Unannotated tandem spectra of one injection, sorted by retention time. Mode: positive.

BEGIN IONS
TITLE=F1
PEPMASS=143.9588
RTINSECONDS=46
55.054 5
62.929 5
67.935 3
69.070 3
70.012 4
81.070 3
83.085 4
84.937 4
84.960 100
85.064 3
85.945 7
97.101 6
98.060 5
98.096 3
102.013 3
103.955 38
104.008 13
107.085 3
108.961 6
121.966 11
122.019 10
125.964 4
126.972 8
131.961 3
END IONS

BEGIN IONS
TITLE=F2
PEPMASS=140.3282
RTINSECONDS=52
56.965 2
67.054 2
67.935 3
81.070 3
82.014 100
95.085 8
98.961 14
100.024 26
108.961 6
111.969 2
114.040 4
116.972 5
126.972 6
END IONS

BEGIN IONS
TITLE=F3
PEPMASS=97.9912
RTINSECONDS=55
56.965 100
70.012 5
70.980 5
72.937 28
77.999 11
81.070 5
87.004 11
90.948 10
END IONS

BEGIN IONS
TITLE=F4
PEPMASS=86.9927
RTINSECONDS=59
56.965 100
61.007 12
70.013 14
70.980 6
79.018 7
END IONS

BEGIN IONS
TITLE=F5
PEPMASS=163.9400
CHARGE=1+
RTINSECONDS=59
82.014 100
83.014 5
84.960 17
85.963 3
86.956 4
100.024 24
100.991 2
114.040 4
118.943 2
123.040 4
124.024 3
127.024 2
145.034 8
146.036 2
146.996 2
END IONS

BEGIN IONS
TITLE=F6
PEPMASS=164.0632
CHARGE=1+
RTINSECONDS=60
82.014 100
83.014 9
84.960 17
85.963 3
86.956 4
86.964 2
100.024 24
100.991 2
101.025 3
114.040 4
118.942 2
123.040 4
124.024 4
145.034 6
146.036 2
146.996 3
END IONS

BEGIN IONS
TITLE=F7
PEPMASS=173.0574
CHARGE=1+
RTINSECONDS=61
66.019 3
68.982 4
82.014 12
84.960 25
86.993 3
110.008 100
114.987 4
128.019 24
131.019 3
132.003 8
132.902 5
132.998 2
END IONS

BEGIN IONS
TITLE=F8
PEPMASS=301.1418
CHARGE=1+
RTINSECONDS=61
84.959 67
162.921 8
170.945 7
172.978 6
186.922 9
190.915 30
198.890 20
198.939 31
199.941 7
200.937 7
200.973 10
208.925 7
213.009 10
214.917 68
214.971 19
215.007 6
216.950 9
217.953 6
218.910 100
218.944 7
219.897 35
231.020 39
232.021 25
232.926 25
233.019 15
236.920 35
242.879 6
301.141 24
END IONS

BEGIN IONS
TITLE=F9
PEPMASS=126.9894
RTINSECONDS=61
56.965 5
66.019 3
68.982 67
82.014 100
84.960 71
86.993 29
96.034 3
100.024 16
101.008 4
105.003 3
110.009 82
114.040 3
END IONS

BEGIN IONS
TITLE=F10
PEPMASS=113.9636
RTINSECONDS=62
53.019 18
56.965 4
58.998 3
60.958 3
61.007 3
62.024 67
67.022 3
69.032 7
69.070 3
70.012 2
71.029 85
72.009 2
72.937 13
78.037 17
79.054 4
80.034 3
82.014 100
83.014 7
84.960 3
96.081 3
97.065 2
100.024 9
104.908 2
END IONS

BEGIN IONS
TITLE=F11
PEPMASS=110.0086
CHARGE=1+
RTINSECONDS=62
56.965 88
61.007 78
70.013 100
79.018 35
END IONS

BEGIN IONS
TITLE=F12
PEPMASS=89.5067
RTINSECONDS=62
56.965 100
60.958 4
61.007 12
61.029 5
70.013 13
70.980 8
72.081 9
79.018 4
END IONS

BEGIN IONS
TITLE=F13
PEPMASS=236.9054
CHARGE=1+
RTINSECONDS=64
84.959 45
89.059 10
90.977 5
129.022 28
147.033 18
172.978 6
173.048 100
191.022 5
191.059 74
199.941 40
200.937 67
217.952 32
218.948 51
219.054 50
232.964 6
END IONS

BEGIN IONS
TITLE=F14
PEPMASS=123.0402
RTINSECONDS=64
56.965 43
61.007 83
68.982 16
70.013 100
70.980 2
77.020 5
79.018 38
82.014 18
86.026 4
86.993 11
88.023 3
95.049 2
100.024 3
END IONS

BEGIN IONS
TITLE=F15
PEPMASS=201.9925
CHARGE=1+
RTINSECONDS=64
56.965 3
78.997 27
84.960 38
85.013 8
97.007 2
97.969 8
99.969 4
101.950 4
102.013 9
113.964 22
115.007 12
120.024 3
128.950 2
129.040 4
130.008 100
133.017 4
137.964 3
141.935 2
141.959 18
143.031 15
144.024 3
148.018 4
157.071 3
161.012 40
162.950 3
175.082 26
END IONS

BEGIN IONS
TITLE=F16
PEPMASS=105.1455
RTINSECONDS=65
58.065 7
60.081 100
61.084 8
68.982 7
END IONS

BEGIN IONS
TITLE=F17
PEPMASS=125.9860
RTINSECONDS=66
84.960 39
108.044 100
109.048 3
END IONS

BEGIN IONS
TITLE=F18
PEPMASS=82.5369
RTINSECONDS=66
53.019 17
58.998 20
62.024 73
63.023 8
67.022 7
69.032 8
71.029 100
72.028 7
78.037 16
80.034 4
END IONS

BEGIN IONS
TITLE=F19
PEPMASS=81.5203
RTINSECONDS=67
53.019 13
56.965 2
58.998 17
62.024 75
67.021 3
69.032 5
71.029 100
78.037 19
END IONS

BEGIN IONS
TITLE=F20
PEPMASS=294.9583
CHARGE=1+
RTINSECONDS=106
72.961 2
85.028 3
100.112 3
111.007 2
113.963 3
115.039 25
116.042 3
121.957 3
124.991 5
129.018 16
133.049 3
139.003 4
149.023 3
157.049 100
158.052 11
188.880 2
END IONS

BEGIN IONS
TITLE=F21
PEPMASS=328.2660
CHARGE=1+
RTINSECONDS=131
75.026 100
89.042 3
93.036 4
98.984 77
113.964 3
117.073 10
157.083 3
167.070 5
174.121 2
189.022 3
233.036 3
278.813 2
286.220 14
END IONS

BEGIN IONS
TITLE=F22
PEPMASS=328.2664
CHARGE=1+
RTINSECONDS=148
63.038 2
75.026 100
93.036 5
98.984 96
117.073 10
165.113 3
170.010 3
237.166 3
286.218 16
END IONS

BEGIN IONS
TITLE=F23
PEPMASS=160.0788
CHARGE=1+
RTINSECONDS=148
55.934 2
56.942 7
72.937 13
74.042 5
75.026 21
90.947 2
92.052 18
95.086 2
97.969 22
101.060 2
101.950 3
113.964 100
114.966 3
118.032 34
127.979 6
131.974 2
133.065 9
136.042 6
141.958 12
END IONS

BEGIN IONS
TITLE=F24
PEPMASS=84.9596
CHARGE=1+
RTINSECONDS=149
56.965 100
57.034 53
57.070 36
67.017 96
67.054 81
84.959 76
END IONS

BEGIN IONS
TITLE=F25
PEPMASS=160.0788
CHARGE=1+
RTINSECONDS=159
56.942 8
72.937 12
74.042 4
75.026 22
92.052 20
95.085 2
97.969 25
101.060 2
113.964 100
114.091 2
114.966 2
117.071 2
118.032 35
127.979 6
133.065 12
136.042 5
141.958 12
END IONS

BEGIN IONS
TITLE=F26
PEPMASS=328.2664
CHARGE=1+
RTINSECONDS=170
64.077 2
68.093 2
73.099 3
75.026 99
76.026 3
93.037 6
98.984 100
117.073 5
165.056 3
167.070 21
182.214 3
184.239 3
236.879 4
246.863 6
248.063 4
264.137 4
286.220 17
304.230 4
END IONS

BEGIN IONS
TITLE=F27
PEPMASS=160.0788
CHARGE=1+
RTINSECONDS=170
56.942 9
71.049 2
72.937 13
74.042 5
75.026 23
90.948 3
92.052 22
96.961 2
97.969 24
101.059 3
113.964 100
114.091 3
114.965 2
117.071 2
118.032 37
127.979 7
128.950 2
131.974 2
133.065 9
136.042 6
141.958 12
END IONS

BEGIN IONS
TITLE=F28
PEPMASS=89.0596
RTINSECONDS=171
56.965 13
61.029 100
70.065 13
72.044 18
89.060 4
END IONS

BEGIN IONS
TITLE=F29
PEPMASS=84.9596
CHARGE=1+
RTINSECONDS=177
56.965 100
63.983 19
67.016 50
67.054 54
84.960 30
END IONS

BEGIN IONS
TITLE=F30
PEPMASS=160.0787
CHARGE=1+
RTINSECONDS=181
55.934 2
56.942 7
72.937 16
74.042 4
75.026 20
92.052 15
97.969 27
101.060 2
113.964 100
114.091 5
114.965 3
118.032 31
127.979 7
133.065 8
136.043 5
141.958 13
END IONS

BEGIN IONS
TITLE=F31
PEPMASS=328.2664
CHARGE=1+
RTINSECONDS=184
75.026 100
76.025 3
89.041 3
92.117 2
93.036 6
98.984 87
100.140 2
104.990 2
117.073 11
212.202 3
240.106 2
246.862 4
264.873 3
286.219 16
304.229 3
END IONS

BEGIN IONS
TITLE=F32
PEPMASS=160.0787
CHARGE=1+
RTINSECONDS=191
55.935 2
56.942 7
72.937 13
74.042 3
75.026 15
90.948 2
92.053 11
96.961 3
97.969 22
113.964 100
114.965 2
118.032 23
127.979 7
133.065 6
136.043 4
141.959 12
END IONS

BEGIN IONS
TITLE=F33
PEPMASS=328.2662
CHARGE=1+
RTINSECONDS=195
75.026 100
89.042 3
93.036 12
98.984 91
117.073 13
192.793 3
286.218 6
304.232 4
END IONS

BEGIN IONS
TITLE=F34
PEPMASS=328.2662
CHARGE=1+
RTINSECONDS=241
62.095 2
75.026 96
82.986 2
93.036 10
98.984 100
117.073 13
117.967 2
157.193 3
167.071 4
197.803 3
246.862 4
272.052 3
286.220 7
287.049 3
304.229 4
309.332 3
END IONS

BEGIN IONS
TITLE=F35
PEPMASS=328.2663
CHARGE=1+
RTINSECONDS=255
75.026 100
93.036 5
98.984 91
117.073 13
179.220 2
236.881 2
246.864 4
286.219 12
304.232 4
END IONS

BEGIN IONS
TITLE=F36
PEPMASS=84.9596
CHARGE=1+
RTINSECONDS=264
56.965 100
66.042 19
67.016 90
67.054 39
84.960 26
END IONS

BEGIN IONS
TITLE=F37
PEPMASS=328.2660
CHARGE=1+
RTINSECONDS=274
75.026 100
89.041 4
93.037 4
98.984 86
117.073 13
177.054 2
196.906 2
229.112 2
246.864 4
247.846 2
248.959 2
285.037 3
286.220 15
304.231 5
320.775 2
END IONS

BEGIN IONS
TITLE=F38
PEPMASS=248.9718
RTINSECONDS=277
114.091 4
118.077 26
133.065 3
133.101 4
150.067 3
160.124 7
161.096 100
176.119 10
225.957 3
END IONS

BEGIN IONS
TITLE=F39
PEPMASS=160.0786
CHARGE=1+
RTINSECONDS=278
56.942 6
72.937 12
74.042 6
75.026 27
92.052 22
93.036 3
96.961 2
97.969 25
113.964 100
114.091 2
114.965 3
117.071 2
118.032 42
127.979 7
133.065 12
136.042 8
141.958 12
END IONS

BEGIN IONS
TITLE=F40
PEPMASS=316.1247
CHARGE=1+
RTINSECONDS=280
55.031 6
63.987 6
91.054 13
97.906 7
137.024 10
149.060 78
161.060 10
192.078 13
192.981 16
210.991 100
229.002 50
239.971 11
283.096 28
284.103 9
END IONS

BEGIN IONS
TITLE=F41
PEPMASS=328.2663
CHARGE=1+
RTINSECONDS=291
75.026 100
89.041 3
93.037 6
98.984 90
107.142 3
117.073 14
127.944 2
132.821 3
199.123 3
255.241 3
286.220 13
304.230 3
END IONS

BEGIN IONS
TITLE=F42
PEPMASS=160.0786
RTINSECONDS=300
55.934 2
56.942 7
72.937 14
74.042 4
75.026 23
92.053 17
97.969 26
101.060 2
113.964 100
114.964 3
117.069 3
118.032 35
127.979 7
131.974 2
133.065 8
136.042 5
141.958 11
END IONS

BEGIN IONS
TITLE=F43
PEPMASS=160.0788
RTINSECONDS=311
56.942 8
72.937 14
74.042 5
75.026 25
92.053 19
95.085 2
97.969 24
113.964 100
114.964 3
117.071 2
117.960 2
118.032 39
127.979 6
133.065 9
136.042 6
137.060 2
141.959 11
END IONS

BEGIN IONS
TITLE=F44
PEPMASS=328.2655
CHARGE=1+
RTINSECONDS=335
75.026 100
80.897 2
82.870 2
93.037 6
98.984 87
117.073 16
167.071 4
246.863 4
286.220 14
304.230 4
END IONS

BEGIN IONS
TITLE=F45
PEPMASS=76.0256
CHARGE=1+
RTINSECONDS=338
56.487 6
56.965 100
58.029 10
62.273 5
67.444 6
END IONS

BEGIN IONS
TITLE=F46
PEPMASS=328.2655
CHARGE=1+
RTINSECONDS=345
75.026 100
79.985 3
93.036 5
98.984 77
102.014 2
106.906 2
117.073 9
135.929 3
137.059 2
246.862 4
267.172 3
286.220 14
304.231 5
END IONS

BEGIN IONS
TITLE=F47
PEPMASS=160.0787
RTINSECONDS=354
55.935 3
56.942 8
72.937 14
74.042 4
75.026 25
92.052 18
96.961 2
97.969 24
101.059 2
113.963 100
114.965 2
117.070 2
118.032 37
127.979 7
128.950 2
133.064 7
136.042 6
141.958 12
END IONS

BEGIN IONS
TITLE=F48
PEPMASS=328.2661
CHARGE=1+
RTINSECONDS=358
61.013 2
75.026 100
76.025 3
89.041 4
93.036 6
98.984 89
117.073 19
137.060 3
155.102 3
190.980 3
262.785 3
286.219 14
325.301 3
END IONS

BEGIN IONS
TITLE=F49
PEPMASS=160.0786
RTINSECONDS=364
55.935 2
56.942 8
72.937 13
74.042 4
75.026 22
90.948 2
92.052 18
96.961 3
97.969 25
113.964 100
114.964 3
118.032 34
127.979 6
128.950 3
133.064 9
136.042 6
141.958 12
END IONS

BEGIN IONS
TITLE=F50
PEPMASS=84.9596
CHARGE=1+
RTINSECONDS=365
55.898 39
56.965 95
67.017 100
67.054 69
79.945 41
84.959 50
END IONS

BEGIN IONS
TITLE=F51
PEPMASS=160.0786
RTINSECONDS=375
55.935 3
56.942 8
72.937 16
74.042 4
75.026 23
92.052 16
96.961 2
97.969 25
113.964 100
114.964 3
118.032 34
127.979 6
128.951 2
133.065 8
136.042 6
141.958 14
END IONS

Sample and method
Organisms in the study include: Aspergillaceae sp., Meruliaceae sp.
Mass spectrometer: Q Exactive Plus
Sample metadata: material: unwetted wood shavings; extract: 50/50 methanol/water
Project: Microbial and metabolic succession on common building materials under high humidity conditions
